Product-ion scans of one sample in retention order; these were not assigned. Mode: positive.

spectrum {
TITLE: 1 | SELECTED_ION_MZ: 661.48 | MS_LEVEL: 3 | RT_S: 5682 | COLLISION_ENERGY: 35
peak_mz	height
274.857	1.00
291.210	0.83
535.095	0.82
428.829	0.63
317.267	0.45
235.155	0.37
573.531	0.31
378.717	0.26
617.400	0.26
322.737	0.22
253.366	0.19
220.752	0.18
485.305	0.17
383.682	0.14
296.891	0.12
}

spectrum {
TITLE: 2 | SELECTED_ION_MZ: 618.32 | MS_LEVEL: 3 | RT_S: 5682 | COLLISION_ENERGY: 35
peak_mz	height
574.349	1.00
191.114	0.96
404.288	0.62
335.570	0.58
265.451	0.54
247.234	0.44
192.616	0.43
366.645	0.38
447.188	0.37
291.182	0.37
317.148	0.37
367.379	0.31
274.232	0.29
217.445	0.24
398.130	0.20
}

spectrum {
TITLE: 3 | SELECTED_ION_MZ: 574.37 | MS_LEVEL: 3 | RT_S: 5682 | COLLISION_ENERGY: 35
peak_mz	height
486.137	1.00
448.411	0.80
248.316	0.54
292.227	0.53
291.406	0.42
221.282	0.34
274.106	0.33
305.093	0.21
529.938	0.20
497.751	0.17
317.098	0.17
324.188	0.16
177.196	0.15
404.001	0.15
403.213	0.13
447.417	0.12
254.942	0.12
335.180	0.12
336.205	0.10
247.196	0.08
360.078	0.08
255.634	0.08
}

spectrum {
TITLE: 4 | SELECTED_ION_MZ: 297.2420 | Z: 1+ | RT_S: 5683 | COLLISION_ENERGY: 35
peak_mz	height
279.191	1.00
239.273	0.14
139.006	0.06
196.994	0.05
261.086	0.05
}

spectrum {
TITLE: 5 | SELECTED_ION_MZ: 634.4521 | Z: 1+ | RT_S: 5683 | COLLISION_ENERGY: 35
peak_mz	height
618.382	1.00
617.752	0.31
574.483	0.14
336.095	0.09
492.157	0.05
292.278	0.04
600.044	0.04
}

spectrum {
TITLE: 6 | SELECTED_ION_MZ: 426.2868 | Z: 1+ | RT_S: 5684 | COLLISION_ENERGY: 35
peak_mz	height
408.149	1.00
409.234	0.33
390.833	0.18
304.022	0.17
398.194	0.16
281.183	0.14
377.062	0.13
395.341	0.12
225.212	0.12
391.682	0.11
364.990	0.10
385.423	0.10
322.362	0.08
265.234	0.08
318.246	0.08
314.308	0.08
209.213	0.06
159.024	0.05
296.034	0.05
}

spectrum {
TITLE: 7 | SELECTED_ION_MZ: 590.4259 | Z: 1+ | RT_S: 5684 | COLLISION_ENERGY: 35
peak_mz	height
574.364	1.00
573.334	0.53
448.151	0.05
292.265	0.04
}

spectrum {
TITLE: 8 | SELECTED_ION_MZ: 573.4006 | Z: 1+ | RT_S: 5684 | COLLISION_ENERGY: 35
peak_mz	height
447.191	1.00
529.287	0.97
291.309	0.93
323.083	0.64
545.304	0.59
335.063	0.58
289.148	0.57
481.045	0.54
176.975	0.50
499.303	0.47
357.779	0.42
359.257	0.34
300.843	0.25
265.210	0.25
335.926	0.25
217.207	0.23
524.426	0.21
517.401	0.20
304.257	0.14
257.295	0.14
247.240	0.12
351.052	0.09
334.251	0.09
299.225	0.06
}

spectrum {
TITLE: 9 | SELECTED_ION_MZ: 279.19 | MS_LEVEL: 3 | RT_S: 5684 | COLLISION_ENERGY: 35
peak_mz	height
221.183	1.00
261.232	0.88
237.286	0.60
183.082	0.42
235.047	0.34
136.900	0.33
203.194	0.28
243.149	0.28
235.741	0.24
169.020	0.24
135.128	0.20
97.210	0.17
161.113	0.16
133.201	0.14
162.991	0.13
233.057	0.11
149.008	0.10
174.353	0.10
219.281	0.09
118.969	0.09
201.409	0.09
164.946	0.08
147.051	0.07
152.980	0.06
191.303	0.06
133.962	0.06
187.130	0.05
98.732	0.05
}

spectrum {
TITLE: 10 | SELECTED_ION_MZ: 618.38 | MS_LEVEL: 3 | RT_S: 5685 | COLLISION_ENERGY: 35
peak_mz	height
403.444	1.00
324.981	0.61
211.428	0.61
491.115	0.52
336.372	0.49
381.980	0.41
295.362	0.39
457.887	0.38
492.450	0.33
193.078	0.23
}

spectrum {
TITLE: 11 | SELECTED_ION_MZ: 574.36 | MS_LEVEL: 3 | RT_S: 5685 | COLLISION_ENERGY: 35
peak_mz	height
448.380	1.00
235.175	0.75
530.252	0.56
334.998	0.48
291.329	0.48
292.342	0.43
556.136	0.34
234.307	0.33
442.582	0.30
485.420	0.25
220.955	0.25
486.423	0.25
316.302	0.17
441.914	0.16
360.412	0.16
470.132	0.16
341.898	0.13
247.243	0.10
446.908	0.10
398.027	0.10
334.325	0.10
317.504	0.09
256.051	0.08
340.642	0.07
308.968	0.06
306.103	0.06
315.293	0.06
210.158	0.05
}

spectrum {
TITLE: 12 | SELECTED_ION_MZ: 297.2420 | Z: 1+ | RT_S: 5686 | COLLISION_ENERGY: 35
peak_mz	height
279.233	1.00
239.199	0.19
138.981	0.06
203.186	0.04
197.024	0.04
152.983	0.03
}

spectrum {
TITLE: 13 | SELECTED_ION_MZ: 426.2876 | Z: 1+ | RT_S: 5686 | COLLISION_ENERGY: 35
peak_mz	height
353.948	1.00
407.980	0.94
366.364	0.91
408.693	0.82
171.106	0.49
258.051	0.34
306.969	0.32
390.851	0.25
402.939	0.19
219.032	0.19
}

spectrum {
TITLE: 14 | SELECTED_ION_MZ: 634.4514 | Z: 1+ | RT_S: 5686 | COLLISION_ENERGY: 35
peak_mz	height
618.481	1.00
617.866	0.31
336.138	0.11
530.154	0.10
505.064	0.10
292.251	0.08
334.832	0.07
574.151	0.07
619.715	0.04
404.006	0.04
318.303	0.03
}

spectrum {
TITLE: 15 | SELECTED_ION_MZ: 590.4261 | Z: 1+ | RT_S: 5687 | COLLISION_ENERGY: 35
peak_mz	height
574.435	1.00
573.536	0.40
429.178	0.05
448.011	0.04
563.450	0.03
291.198	0.03
}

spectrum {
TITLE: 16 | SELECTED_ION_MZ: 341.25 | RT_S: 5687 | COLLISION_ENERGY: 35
peak_mz	height
323.365	1.00
159.194	0.12
259.064	0.08
137.068	0.05
134.965	0.04
219.270	0.04
253.121	0.04
241.286	0.04
295.307	0.04
324.072	0.03
211.161	0.03
}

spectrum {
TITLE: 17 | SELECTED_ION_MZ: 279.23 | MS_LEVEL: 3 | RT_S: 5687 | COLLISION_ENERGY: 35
peak_mz	height
221.161	1.00
182.954	0.65
243.183	0.57
94.982	0.54
237.453	0.39
147.187	0.35
203.180	0.27
169.022	0.27
159.106	0.18
122.882	0.18
261.220	0.18
136.577	0.16
87.157	0.13
211.344	0.12
126.785	0.11
219.251	0.10
96.955	0.06
135.092	0.06
173.798	0.06
161.278	0.05
114.984	0.05
117.101	0.05
223.075	0.05
140.891	0.04
}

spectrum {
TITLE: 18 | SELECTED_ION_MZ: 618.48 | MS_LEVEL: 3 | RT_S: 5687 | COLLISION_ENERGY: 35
peak_mz	height
235.189	1.00
299.137	0.74
292.222	0.60
398.115	0.56
574.455	0.37
190.953	0.33
190.092	0.24
324.156	0.20
318.112	0.20
492.271	0.19
600.761	0.19
317.310	0.19
573.329	0.18
290.147	0.18
233.192	0.15
335.290	0.15
388.074	0.12
322.732	0.12
530.158	0.09
}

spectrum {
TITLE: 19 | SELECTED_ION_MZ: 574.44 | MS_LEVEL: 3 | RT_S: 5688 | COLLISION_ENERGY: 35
peak_mz	height
404.214	1.00
254.771	0.70
292.403	0.67
333.976	0.25
255.432	0.24
217.265	0.20
318.017	0.19
}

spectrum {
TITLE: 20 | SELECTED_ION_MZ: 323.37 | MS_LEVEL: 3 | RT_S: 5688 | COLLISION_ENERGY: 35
peak_mz	height
305.374	1.00
245.262	0.51
225.111	0.30
124.952	0.27
253.514	0.26
265.207	0.26
168.980	0.25
205.313	0.25
154.992	0.24
287.417	0.24
297.627	0.20
152.933	0.20
148.893	0.20
118.755	0.19
173.074	0.18
107.070	0.17
255.241	0.14
178.911	0.13
295.280	0.12
268.952	0.09
197.222	0.08
247.372	0.08
}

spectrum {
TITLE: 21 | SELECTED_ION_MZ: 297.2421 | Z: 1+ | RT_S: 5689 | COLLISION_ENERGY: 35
peak_mz	height
279.160	1.00
239.220	0.11
196.830	0.09
152.941	0.06
139.044	0.04
221.275	0.04
}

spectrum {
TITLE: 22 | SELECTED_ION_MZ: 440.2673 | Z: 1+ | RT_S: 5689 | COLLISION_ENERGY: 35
peak_mz	height
422.377	1.00
353.423	0.29
404.090	0.22
425.090	0.21
390.974	0.15
127.991	0.14
408.981	0.13
365.152	0.11
282.981	0.11
404.966	0.11
187.066	0.10
161.015	0.10
138.991	0.09
257.163	0.08
299.156	0.06
233.288	0.05
227.218	0.04
180.906	0.04
165.208	0.04
349.267	0.03
277.297	0.03
}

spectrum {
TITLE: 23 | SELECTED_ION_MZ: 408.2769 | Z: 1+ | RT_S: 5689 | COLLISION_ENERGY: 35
peak_mz	height
390.348	1.00
391.192	0.55
233.162	0.33
319.221	0.33
291.316	0.26
372.687	0.11
355.300	0.08
399.939	0.08
343.280	0.08
367.181	0.07
193.130	0.07
}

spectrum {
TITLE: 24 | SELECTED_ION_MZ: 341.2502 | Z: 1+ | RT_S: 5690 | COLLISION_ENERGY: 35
peak_mz	height
323.326	1.00
173.015	0.18
169.068	0.10
210.975	0.10
325.330	0.07
143.012	0.06
158.894	0.05
295.301	0.04
247.018	0.04
187.161	0.04
156.917	0.04
}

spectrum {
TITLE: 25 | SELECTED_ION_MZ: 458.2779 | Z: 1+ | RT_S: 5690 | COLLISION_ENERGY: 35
peak_mz	height
441.250	1.00
440.387	0.38
435.151	0.19
369.050	0.14
345.039	0.13
300.184	0.08
299.072	0.07
391.273	0.05
428.972	0.05
450.306	0.05
255.283	0.05
141.866	0.05
164.996	0.05
430.689	0.05
439.317	0.05
289.345	0.04
385.324	0.04
316.183	0.04
422.655	0.03
313.341	0.03
}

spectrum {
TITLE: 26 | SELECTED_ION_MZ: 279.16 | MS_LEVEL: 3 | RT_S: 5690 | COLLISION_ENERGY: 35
peak_mz	height
221.133	1.00
183.153	0.50
261.448	0.27
203.297	0.26
96.925	0.25
188.840	0.22
243.253	0.17
140.685	0.15
136.752	0.15
237.134	0.13
167.125	0.11
168.796	0.09
94.974	0.08
127.056	0.05
201.005	0.05
110.919	0.03
}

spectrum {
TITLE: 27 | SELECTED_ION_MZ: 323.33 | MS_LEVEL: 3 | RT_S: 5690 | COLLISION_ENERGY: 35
peak_mz	height
305.407	1.00
227.117	0.21
93.132	0.19
130.959	0.19
197.210	0.14
169.496	0.13
263.322	0.13
143.085	0.12
168.893	0.12
241.102	0.09
247.048	0.08
245.355	0.08
286.963	0.06
95.089	0.05
295.462	0.05
151.049	0.04
}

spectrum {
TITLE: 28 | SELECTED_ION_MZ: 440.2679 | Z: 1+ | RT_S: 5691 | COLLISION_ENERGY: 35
peak_mz	height
357.124	1.00
422.172	0.94
405.003	0.59
384.166	0.52
135.040	0.42
409.976	0.41
273.197	0.39
409.177	0.39
155.040	0.35
202.907	0.31
341.921	0.31
198.981	0.27
346.092	0.22
330.198	0.22
239.276	0.19
236.944	0.18
265.016	0.17
190.821	0.17
422.876	0.16
281.352	0.15
201.226	0.15
394.314	0.13
}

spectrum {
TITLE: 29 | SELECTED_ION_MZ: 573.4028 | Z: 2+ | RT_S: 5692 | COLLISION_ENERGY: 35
peak_mz	height
556.525	1.00
447.184	0.43
291.262	0.40
476.455	0.38
555.297	0.36
301.252	0.29
217.311	0.27
480.773	0.25
529.235	0.20
396.931	0.18
485.391	0.15
828.645	0.12
}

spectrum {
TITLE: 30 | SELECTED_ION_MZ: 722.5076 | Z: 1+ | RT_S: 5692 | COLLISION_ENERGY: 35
peak_mz	height
705.323	1.00
573.251	0.12
221.051	0.09
643.224	0.08
493.212	0.06
379.023	0.05
265.051	0.05
331.956	0.04
686.284	0.04
656.817	0.04
397.897	0.04
405.087	0.03
661.480	0.03
}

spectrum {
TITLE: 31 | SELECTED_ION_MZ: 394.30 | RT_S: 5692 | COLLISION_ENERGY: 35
peak_mz	height
358.796	1.00
334.187	0.50
323.225	0.48
376.433	0.46
159.007	0.39
253.051	0.37
165.179	0.23
335.924	0.19
324.886	0.18
337.303	0.17
377.314	0.13
322.123	0.13
236.992	0.10
}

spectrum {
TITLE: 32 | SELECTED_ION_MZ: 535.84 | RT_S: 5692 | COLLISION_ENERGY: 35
peak_mz	height
224.771	1.00
207.058	0.55
}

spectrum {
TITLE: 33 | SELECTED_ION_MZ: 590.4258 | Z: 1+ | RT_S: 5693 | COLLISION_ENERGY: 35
peak_mz	height
573.352	1.00
529.124	0.04
291.238	0.04
}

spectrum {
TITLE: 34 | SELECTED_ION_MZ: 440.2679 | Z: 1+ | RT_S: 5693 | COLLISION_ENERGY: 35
peak_mz	height
324.324	1.00
174.851	0.69
353.092	0.58
422.162	0.55
395.864	0.45
345.860	0.42
338.158	0.42
404.958	0.37
286.274	0.36
223.230	0.34
387.320	0.32
423.198	0.31
391.652	0.29
231.072	0.27
275.215	0.26
283.226	0.25
401.179	0.24
378.342	0.23
288.238	0.21
355.269	0.20
347.872	0.20
267.248	0.18
399.470	0.18
294.845	0.16
357.144	0.15
373.309	0.15
195.042	0.14
215.215	0.12
}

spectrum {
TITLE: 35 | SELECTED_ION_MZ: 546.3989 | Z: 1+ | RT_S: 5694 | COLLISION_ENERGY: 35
peak_mz	height
529.224	1.00
403.281	0.04
480.022	0.04
334.965	0.04
}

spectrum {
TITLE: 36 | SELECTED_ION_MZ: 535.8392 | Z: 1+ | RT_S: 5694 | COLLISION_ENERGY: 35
peak_mz	height
517.411	1.00
518.379	0.60
429.712	0.55
490.396	0.42
307.281	0.39
519.224	0.39
472.387	0.38
333.657	0.36
419.386	0.28
294.252	0.28
355.286	0.25
215.163	0.20
475.157	0.20
445.289	0.19
479.408	0.17
459.474	0.15
464.280	0.13
424.112	0.13
276.163	0.11
344.225	0.10
506.963	0.09
247.268	0.08
501.538	0.08
}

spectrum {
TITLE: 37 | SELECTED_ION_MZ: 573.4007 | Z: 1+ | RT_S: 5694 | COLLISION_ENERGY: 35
peak_mz	height
291.141	1.00
520.783	0.66
556.279	0.49
295.773	0.30
438.032	0.26
554.545	0.26
447.253	0.26
401.077	0.23
429.121	0.20
472.272	0.19
516.222	0.19
190.979	0.18
480.733	0.17
398.988	0.17
335.307	0.13
388.066	0.12
403.213	0.10
243.184	0.09
212.880	0.09
339.406	0.08
381.367	0.08
555.229	0.06
}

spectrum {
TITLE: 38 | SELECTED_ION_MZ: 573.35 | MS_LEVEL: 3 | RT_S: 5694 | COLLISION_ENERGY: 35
peak_mz	height
291.203	1.00
447.367	0.46
335.249	0.25
529.366	0.19
235.203	0.15
485.424	0.15
403.419	0.14
317.260	0.10
254.982	0.10
247.257	0.10
177.012	0.09
315.271	0.08
252.945	0.06
359.237	0.06
299.200	0.05
307.512	0.05
323.248	0.04
429.033	0.04
209.005	0.04
221.011	0.04
217.117	0.04
175.089	0.03
555.310	0.03
271.098	0.03
397.402	0.03
321.649	0.03
278.719	0.03
193.188	0.03
}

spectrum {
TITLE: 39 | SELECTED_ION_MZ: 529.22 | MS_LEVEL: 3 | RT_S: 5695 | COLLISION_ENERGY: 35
peak_mz	height
403.284	1.00
335.159	0.89
247.385	0.37
291.038	0.23
176.971	0.21
309.014	0.19
279.261	0.17
315.213	0.17
221.142	0.15
190.976	0.14
441.383	0.12
207.217	0.10
208.999	0.08
198.482	0.06
}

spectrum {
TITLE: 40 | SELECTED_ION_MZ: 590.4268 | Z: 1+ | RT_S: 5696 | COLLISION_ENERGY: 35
peak_mz	height
573.318	1.00
291.102	0.06
447.270	0.05
}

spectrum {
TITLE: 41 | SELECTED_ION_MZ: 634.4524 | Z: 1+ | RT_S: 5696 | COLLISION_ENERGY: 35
peak_mz	height
617.442	1.00
616.638	0.09
491.201	0.06
335.084	0.06
291.149	0.05
573.427	0.05
317.317	0.03
}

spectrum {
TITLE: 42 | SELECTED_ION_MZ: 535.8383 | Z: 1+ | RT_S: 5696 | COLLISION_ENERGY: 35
peak_mz	height
517.228	1.00
491.378	0.70
517.834	0.60
446.342	0.47
338.237	0.38
439.105	0.32
329.137	0.24
475.373	0.22
}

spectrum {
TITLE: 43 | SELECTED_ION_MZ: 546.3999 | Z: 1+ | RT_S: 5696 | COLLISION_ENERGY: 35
peak_mz	height
529.211	1.00
403.144	0.06
510.718	0.04
}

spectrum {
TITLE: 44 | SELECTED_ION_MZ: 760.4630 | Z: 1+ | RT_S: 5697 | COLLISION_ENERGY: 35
peak_mz	height
743.230	1.00
295.165	0.14
639.599	0.12
373.346	0.08
610.937	0.07
431.185	0.05
507.131	0.05
309.386	0.05
397.261	0.05
505.252	0.03
742.320	0.03
359.057	0.03
595.378	0.03
225.084	0.03
417.344	0.03
}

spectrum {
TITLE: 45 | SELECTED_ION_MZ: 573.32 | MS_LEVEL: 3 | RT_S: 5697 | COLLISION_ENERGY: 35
peak_mz	height
291.279	1.00
447.313	0.38
335.231	0.25
315.023	0.24
403.237	0.24
177.428	0.23
192.977	0.21
247.198	0.20
220.534	0.20
191.078	0.18
319.478	0.16
279.096	0.16
485.545	0.15
317.434	0.15
186.980	0.14
195.089	0.11
528.831	0.09
441.471	0.08
252.707	0.06
}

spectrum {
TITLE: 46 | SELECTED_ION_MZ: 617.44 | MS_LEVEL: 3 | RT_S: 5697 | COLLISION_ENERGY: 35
peak_mz	height
291.306	1.00
491.111	0.76
289.325	0.32
573.298	0.24
335.116	0.23
261.361	0.23
403.475	0.22
299.363	0.19
235.246	0.19
305.445	0.18
275.570	0.18
334.419	0.17
529.335	0.16
310.734	0.12
397.292	0.12
264.473	0.10
361.023	0.10
317.185	0.09
469.091	0.08
208.832	0.08
224.947	0.08
308.705	0.08
246.873	0.07
598.813	0.06
249.281	0.05
193.244	0.05
296.919	0.04
447.106	0.04
}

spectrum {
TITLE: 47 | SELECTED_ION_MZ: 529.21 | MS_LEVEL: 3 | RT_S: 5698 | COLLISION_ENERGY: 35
peak_mz	height
403.165	1.00
335.229	0.70
177.015	0.38
441.188	0.28
291.170	0.20
511.411	0.20
176.343	0.18
265.345	0.17
187.030	0.17
279.011	0.13
209.142	0.12
315.210	0.11
317.801	0.10
247.369	0.08
297.050	0.08
156.935	0.06
}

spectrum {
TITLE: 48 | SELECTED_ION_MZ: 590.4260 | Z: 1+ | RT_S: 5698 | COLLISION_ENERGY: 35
peak_mz	height
573.285	1.00
}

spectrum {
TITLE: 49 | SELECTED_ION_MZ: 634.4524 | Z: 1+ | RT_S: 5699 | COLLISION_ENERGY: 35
peak_mz	height
617.293	1.00
291.325	0.05
491.352	0.04
447.530	0.03
}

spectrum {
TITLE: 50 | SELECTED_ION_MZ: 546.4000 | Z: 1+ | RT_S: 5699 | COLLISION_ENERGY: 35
peak_mz	height
529.279	1.00
403.171	0.06
}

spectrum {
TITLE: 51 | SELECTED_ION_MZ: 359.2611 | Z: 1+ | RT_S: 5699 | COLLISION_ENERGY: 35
peak_mz	height
341.342	1.00
251.197	0.30
265.215	0.12
247.264	0.06
233.219	0.03
}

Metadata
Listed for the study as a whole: food metagenome, blank sample
Instrument: LTQ-FT (Thermo Fisher Scientific)
Run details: organism: food metagenome; food: Liquid milk
Study: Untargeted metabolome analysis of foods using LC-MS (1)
